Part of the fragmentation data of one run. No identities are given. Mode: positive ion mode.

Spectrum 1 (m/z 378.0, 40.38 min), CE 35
top, 50-100%: 310.0

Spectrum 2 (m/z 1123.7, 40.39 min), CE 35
top, 50-100%: 1065.7
high, 15-50%: 1105.7
mid, 4-15%: 994.6
low, 0-4%: 863.5 1037.6 1066.6 1095.6

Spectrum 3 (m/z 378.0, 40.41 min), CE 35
top, 50-100%: 310.0

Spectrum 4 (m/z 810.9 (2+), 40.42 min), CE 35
top, 50-100%: 736.4 737.0
high, 15-50%: 665.8 679.8 680.5 722.6 788.1 1164.5 1165.5
mid, 4-15%: 666.4 727.7 792.8 793.6 801.7 994.5 1065.5 1066.5 1221.6 1222.6
low, 0-4%: 308.3 456.2 538.4 671.6 728.6 789.0 995.4 1166.6 1358.6

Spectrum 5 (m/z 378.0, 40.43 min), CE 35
top, 50-100%: 310.0

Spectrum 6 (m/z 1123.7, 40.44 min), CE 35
top, 50-100%: 1065.6
high, 15-50%: 1105.7
mid, 4-15%: 994.6 1037.6
low, 0-4%: 863.4 1066.7 1095.7

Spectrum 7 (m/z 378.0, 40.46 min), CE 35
top, 50-100%: 310.0

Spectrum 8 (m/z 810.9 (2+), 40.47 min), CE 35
top, 50-100%: 679.8 736.4 737.0
high, 15-50%: 665.8 680.5 788.1 1164.6
mid, 4-15%: 308.2 666.5 722.4 723.0 727.7 792.8 793.6 801.7 994.5 1065.5 1066.5 1165.5 1221.6 1222.6
low, 0-4%: 439.2 456.2 538.3 789.0 995.6 1136.6 1166.6

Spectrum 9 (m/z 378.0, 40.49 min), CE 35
top, 50-100%: 310.0

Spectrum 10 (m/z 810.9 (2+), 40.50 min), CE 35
top, 50-100%: 736.3 737.0
high, 15-50%: 666.1 679.8 680.5 787.9 788.5 1164.5 1165.6
mid, 4-15%: 722.4 723.0 727.7 792.8 793.6 801.6 994.5 1065.5 1066.5 1221.5 1222.6
low, 0-4%: 308.2 456.2 538.3 667.0 671.5 995.5 1166.7 1358.6

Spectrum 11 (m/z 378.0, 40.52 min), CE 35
top, 50-100%: 310.0

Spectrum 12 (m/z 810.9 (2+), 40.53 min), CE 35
top, 50-100%: 736.6
high, 15-50%: 679.8 680.5 1164.5
mid, 4-15%: 665.9 666.5 722.6 727.7 737.5 787.9 788.6 793.4 994.5 1065.5 1165.6 1221.6 1222.6
low, 0-4%: 308.2 792.8 794.1 801.6 1066.5

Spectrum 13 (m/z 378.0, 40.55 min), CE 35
top, 50-100%: 310.0

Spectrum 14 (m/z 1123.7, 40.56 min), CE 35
top, 50-100%: 1065.6
high, 15-50%: 1105.6
mid, 4-15%: 994.6 1037.6
low, 0-4%: 863.5 1066.6 1095.6

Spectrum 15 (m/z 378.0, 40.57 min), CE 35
top, 50-100%: 310.0

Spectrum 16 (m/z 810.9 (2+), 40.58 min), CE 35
top, 50-100%: 680.0 736.4 737.0
high, 15-50%: 665.9 722.7 788.1 1164.5 1165.6
mid, 4-15%: 308.2 666.6 680.9 727.5 728.5 789.1 792.8 793.4 794.0 801.8 994.5 1065.5 1066.5 1221.5 1222.6
low, 0-4%: 456.2 723.6 780.3 995.6 1166.5

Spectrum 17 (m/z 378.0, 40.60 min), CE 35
top, 50-100%: 310.0

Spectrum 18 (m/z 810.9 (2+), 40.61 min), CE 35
top, 50-100%: 679.8 736.4 737.0
high, 15-50%: 665.9 680.5 788.2 1164.5 1165.6
mid, 4-15%: 308.2 666.5 722.4 723.1 727.7 793.2 794.0 801.8 994.5 1065.5 1066.4 1221.6 1222.6
low, 0-4%: 439.2 456.3 538.3 671.1 728.5 780.5 995.6

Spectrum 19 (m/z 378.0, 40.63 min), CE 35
top, 50-100%: 310.0

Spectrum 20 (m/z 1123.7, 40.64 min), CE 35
top, 50-100%: 1065.6
high, 15-50%: 1105.7
mid, 4-15%: 994.6
low, 0-4%: 863.5 1037.6 1066.6 1095.6

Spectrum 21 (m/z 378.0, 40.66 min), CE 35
top, 50-100%: 310.0

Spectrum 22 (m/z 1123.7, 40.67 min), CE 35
top, 50-100%: 1065.6
high, 15-50%: 1105.6
mid, 4-15%: 994.6
low, 0-4%: 863.4 1037.6 1066.6 1095.6

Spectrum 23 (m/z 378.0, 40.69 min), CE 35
top, 50-100%: 310.0

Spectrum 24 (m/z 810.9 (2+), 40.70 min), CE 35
top, 50-100%: 736.6
high, 15-50%: 679.8 680.4 1164.5
mid, 4-15%: 665.8 666.5 722.4 723.1 737.5 787.9 788.5 793.2 994.4 1065.5 1165.6 1221.5 1222.5
low, 0-4%: 308.2 727.7 728.4 794.0 801.6 995.5 1066.5

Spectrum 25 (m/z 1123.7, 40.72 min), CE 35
top, 50-100%: 1065.6
high, 15-50%: 1105.7
mid, 4-15%: 994.6 1037.6
low, 0-4%: 863.5 1066.6 1095.6

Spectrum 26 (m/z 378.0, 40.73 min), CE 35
top, 50-100%: 310.0

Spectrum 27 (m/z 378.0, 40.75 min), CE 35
top, 50-100%: 310.0

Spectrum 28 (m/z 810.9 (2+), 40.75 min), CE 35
top, 50-100%: 736.6
high, 15-50%: 679.8 680.5 1164.5
mid, 4-15%: 665.8 666.5 722.7 727.7 737.4 787.9 788.5 793.4 994.4 1065.5 1165.6 1221.6 1222.6
low, 0-4%: 308.3 792.8 794.1 801.5 1066.5

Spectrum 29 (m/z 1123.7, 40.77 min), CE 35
top, 50-100%: 1065.6
high, 15-50%: 1105.7
mid, 4-15%: 994.6
low, 0-4%: 863.6 1037.6 1066.6 1095.6

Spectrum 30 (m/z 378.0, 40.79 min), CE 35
top, 50-100%: 309.9

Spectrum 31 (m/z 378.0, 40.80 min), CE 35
top, 50-100%: 310.0

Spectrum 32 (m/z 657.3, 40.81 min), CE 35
top, 50-100%: 407.1
high, 15-50%: 363.2
mid, 4-15%: 275.1
low, 0-4%: 346.3 613.4

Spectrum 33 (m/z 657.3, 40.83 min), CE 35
top, 50-100%: 407.1
high, 15-50%: 363.2
mid, 4-15%: 275.2 613.3
low, 0-4%: 346.3

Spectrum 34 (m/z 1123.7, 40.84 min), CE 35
top, 50-100%: 1065.6
high, 15-50%: 1105.7
mid, 4-15%: 994.6 1037.6
low, 0-4%: 863.5 1066.6 1095.7

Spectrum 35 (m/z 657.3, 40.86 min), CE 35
top, 50-100%: 407.1
high, 15-50%: 363.2
low, 0-4%: 275.1 346.3 613.3

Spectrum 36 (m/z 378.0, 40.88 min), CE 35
top, 50-100%: 309.9

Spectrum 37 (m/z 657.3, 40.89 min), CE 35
top, 50-100%: 407.1
high, 15-50%: 363.2
mid, 4-15%: 275.2
low, 0-4%: 346.3 613.3 625.2

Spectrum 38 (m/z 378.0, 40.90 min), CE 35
top, 50-100%: 309.9

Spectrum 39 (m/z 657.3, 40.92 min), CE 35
top, 50-100%: 407.1
high, 15-50%: 363.2
mid, 4-15%: 275.2
low, 0-4%: 346.3 613.3

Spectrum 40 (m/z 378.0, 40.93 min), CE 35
top, 50-100%: 310.0

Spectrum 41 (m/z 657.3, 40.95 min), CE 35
top, 50-100%: 407.1
high, 15-50%: 363.2
mid, 4-15%: 275.2
low, 0-4%: 346.2 613.3

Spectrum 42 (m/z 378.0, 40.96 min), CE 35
top, 50-100%: 310.0

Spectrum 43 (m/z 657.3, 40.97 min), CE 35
top, 50-100%: 407.1
high, 15-50%: 363.2
low, 0-4%: 275.1 346.3 613.4

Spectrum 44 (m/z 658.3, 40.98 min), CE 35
top, 50-100%: 407.1 408.1
high, 15-50%: 363.2 364.3
mid, 4-15%: 275.1 614.4
low, 0-4%: 276.2 346.2 347.2 626.2

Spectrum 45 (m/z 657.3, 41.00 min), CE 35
top, 50-100%: 407.1
high, 15-50%: 363.2
mid, 4-15%: 275.2
low, 0-4%: 346.3 613.3

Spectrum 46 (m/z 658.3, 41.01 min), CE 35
top, 50-100%: 407.1 408.1
high, 15-50%: 363.2 364.2
mid, 4-15%: 275.1 614.3
low, 0-4%: 276.2 346.3 347.2

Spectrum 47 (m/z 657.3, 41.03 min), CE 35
top, 50-100%: 407.2
high, 15-50%: 363.2
mid, 4-15%: 275.1
low, 0-4%: 346.3 613.3

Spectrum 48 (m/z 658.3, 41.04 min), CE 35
top, 50-100%: 407.1 408.1
high, 15-50%: 363.2 364.3
mid, 4-15%: 275.2 614.4
low, 0-4%: 276.2 346.2 347.2

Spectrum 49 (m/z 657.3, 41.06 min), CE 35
top, 50-100%: 407.2
high, 15-50%: 363.2
mid, 4-15%: 275.2
low, 0-4%: 346.2 613.3

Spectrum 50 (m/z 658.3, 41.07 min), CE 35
top, 50-100%: 407.1 408.1
high, 15-50%: 363.2 364.3
mid, 4-15%: 275.2 614.3
low, 0-4%: 276.1 346.3 347.3

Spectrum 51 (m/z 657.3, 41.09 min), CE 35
top, 50-100%: 407.1
high, 15-50%: 363.2
mid, 4-15%: 275.2
low, 0-4%: 346.3 613.3

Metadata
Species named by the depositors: Eucalyptus camaldulensis
Instrument: LTQ-FT (Thermo Fisher Scientific)
Run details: tissue: leaf; organism: Eucalyptus camaldulensis; isolate: KDRI2022_SE32_EC0001
Dataset: Eucalyptus camaldulensis leaf metabolite analysis
